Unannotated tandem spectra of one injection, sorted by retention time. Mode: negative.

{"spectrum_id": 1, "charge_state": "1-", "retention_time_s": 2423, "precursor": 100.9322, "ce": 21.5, "peaks": [[99.9243,247],[100.8963,5],[100.9023,6],[100.9247,173],[100.9321,999],[100.9650,7]]}

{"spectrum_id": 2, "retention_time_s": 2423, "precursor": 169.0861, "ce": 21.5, "peaks": [[70.0432,388],[71.0487,104],[97.0642,42],[125.0600,38],[125.0958,999],[169.0861,404]]}

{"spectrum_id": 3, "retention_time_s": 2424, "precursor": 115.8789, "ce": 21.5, "peaks": [[99.9244,999],[115.8767,47]]}

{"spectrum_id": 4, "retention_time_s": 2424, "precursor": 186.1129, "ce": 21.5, "peaks": [[51.9637,28],[60.9336,24],[70.8801,127],[125.0958,705],[142.0947,25],[142.8968,57],[158.8920,90],[186.1127,999]]}

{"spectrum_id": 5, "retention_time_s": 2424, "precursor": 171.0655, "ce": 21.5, "peaks": [[59.9031,79],[71.0748,311],[89.0032,67],[127.0387,92],[127.0752,999],[127.1120,104],[171.0660,392]]}

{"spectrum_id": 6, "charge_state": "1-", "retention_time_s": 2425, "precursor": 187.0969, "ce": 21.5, "peaks": [[59.0122,14],[99.9242,15],[113.9249,16],[115.9192,12],[125.0959,464],[142.8971,43],[143.0701,19],[143.1062,18],[143.8980,50],[158.8921,51],[159.8931,71],[169.0856,12],[187.0969,999]]}

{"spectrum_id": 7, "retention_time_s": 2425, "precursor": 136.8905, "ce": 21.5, "peaks": [[93.0330,107],[136.8905,999]]}

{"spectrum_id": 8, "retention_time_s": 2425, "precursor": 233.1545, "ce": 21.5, "peaks": [[59.9322,10],[83.0484,16],[125.0882,10],[159.0646,26],[160.9827,12],[171.0460,10],[188.9415,27],[201.9200,10],[225.8547,9],[233.1543,999]]}

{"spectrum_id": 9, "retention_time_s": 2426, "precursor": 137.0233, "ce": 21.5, "peaks": [[59.0821,171],[93.0330,999],[106.0168,197],[108.0199,264],[137.0237,960]]}

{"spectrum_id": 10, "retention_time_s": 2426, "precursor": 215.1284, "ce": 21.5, "peaks": [[120.9211,451],[157.8626,173],[182.8576,237],[197.8561,595],[215.1286,999]]}

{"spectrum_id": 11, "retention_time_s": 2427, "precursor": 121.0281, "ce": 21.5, "peaks": [[70.8878,29],[70.8939,131],[94.0283,38],[121.0282,999]]}

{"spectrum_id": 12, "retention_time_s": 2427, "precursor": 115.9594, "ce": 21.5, "peaks": [[99.9243,999],[115.9601,57]]}

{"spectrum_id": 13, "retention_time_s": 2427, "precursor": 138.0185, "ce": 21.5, "peaks": [[73.0040,44],[108.0207,97],[111.0075,77],[138.0185,999]]}

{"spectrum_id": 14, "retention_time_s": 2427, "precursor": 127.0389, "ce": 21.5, "peaks": [[70.9859,368],[72.8887,373],[83.0487,999],[88.8932,415],[94.9680,414],[127.0387,767]]}

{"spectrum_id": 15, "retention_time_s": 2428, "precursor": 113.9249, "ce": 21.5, "peaks": [[52.9846,6],[56.0866,6],[68.9942,75],[69.9976,69],[97.8634,6],[97.9299,130],[113.9249,999]]}

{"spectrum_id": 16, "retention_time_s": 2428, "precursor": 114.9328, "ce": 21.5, "peaks": [[68.9942,30],[97.9298,89],[99.9243,809],[114.9328,999]]}

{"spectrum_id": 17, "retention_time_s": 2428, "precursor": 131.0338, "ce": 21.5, "peaks": [[50.9456,33],[69.0336,39],[71.0683,135],[85.0645,118],[87.0436,193],[99.9244,230],[113.0229,47],[113.9249,999],[131.0336,122]]}

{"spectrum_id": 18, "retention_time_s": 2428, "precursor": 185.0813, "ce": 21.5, "peaks": [[77.0985,67],[88.9594,62],[99.9244,105],[117.9271,75],[123.0805,115],[125.0960,217],[140.8986,365],[141.0909,999],[156.8934,524],[185.0812,629]]}

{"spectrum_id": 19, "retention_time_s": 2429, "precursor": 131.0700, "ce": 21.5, "peaks": [[70.9269,33],[85.0645,88],[87.0437,288],[98.9378,48],[99.9242,365],[113.0235,38],[113.9249,999],[131.0700,143]]}

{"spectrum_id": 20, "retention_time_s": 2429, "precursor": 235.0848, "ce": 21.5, "peaks": [[52.9784,267],[90.9321,435],[103.9186,371],[134.8936,431],[145.0156,999],[146.9589,363],[195.0493,261],[199.8507,929]]}

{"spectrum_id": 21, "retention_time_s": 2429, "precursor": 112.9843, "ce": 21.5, "peaks": [[68.9942,999],[112.9842,93]]}

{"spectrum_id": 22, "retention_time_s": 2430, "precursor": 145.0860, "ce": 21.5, "peaks": [[83.0486,26],[99.9243,69],[100.9322,842],[101.9322,83],[115.9194,999],[116.9195,81],[116.9271,44]]}

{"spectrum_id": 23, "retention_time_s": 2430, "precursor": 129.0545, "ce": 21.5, "peaks": [[71.9531,135],[84.9372,190],[84.9833,161],[85.0282,535],[99.9244,999],[101.0225,215],[129.0544,274]]}

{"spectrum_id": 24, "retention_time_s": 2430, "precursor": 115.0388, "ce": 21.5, "peaks": [[68.9941,30],[97.9298,90],[99.9243,999]]}

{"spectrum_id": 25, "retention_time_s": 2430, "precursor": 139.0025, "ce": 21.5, "peaks": [[55.9620,92],[69.9314,999],[86.0604,83],[95.0482,81],[99.8861,89],[101.9937,87],[111.0072,234],[139.0023,450]]}

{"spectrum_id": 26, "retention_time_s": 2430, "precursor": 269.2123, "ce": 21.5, "peaks": [[70.0876,175],[70.0919,399],[169.8645,78],[174.8265,59],[269.2125,999]]}

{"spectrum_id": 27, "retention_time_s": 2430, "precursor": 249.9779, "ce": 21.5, "peaks": [[103.9187,999],[205.9148,560]]}

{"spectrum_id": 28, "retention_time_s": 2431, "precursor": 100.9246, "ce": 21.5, "peaks": [[99.9243,285],[100.8982,7],[100.9247,219],[100.9322,999],[100.9629,6]]}

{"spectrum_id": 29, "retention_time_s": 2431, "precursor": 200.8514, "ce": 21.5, "peaks": [[99.9243,999],[156.8932,118]]}

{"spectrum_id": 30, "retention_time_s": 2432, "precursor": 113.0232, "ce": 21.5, "peaks": [[68.9942,999]]}

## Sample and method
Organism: Solanum lycopersicum
Acquired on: Thermo Q Exactive Plus Orbitrap
This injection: strain: Moneymaker; extract: isopropanol/chloroform/methanol lipid extraction; material: roots; method: C30 reversed phase, negative mode; treatment: hypoxia (48 h waterlogging); chromatography: Reversed phase; Thermo Accucore C30 (150 x 2.1mm,2.6um)
Data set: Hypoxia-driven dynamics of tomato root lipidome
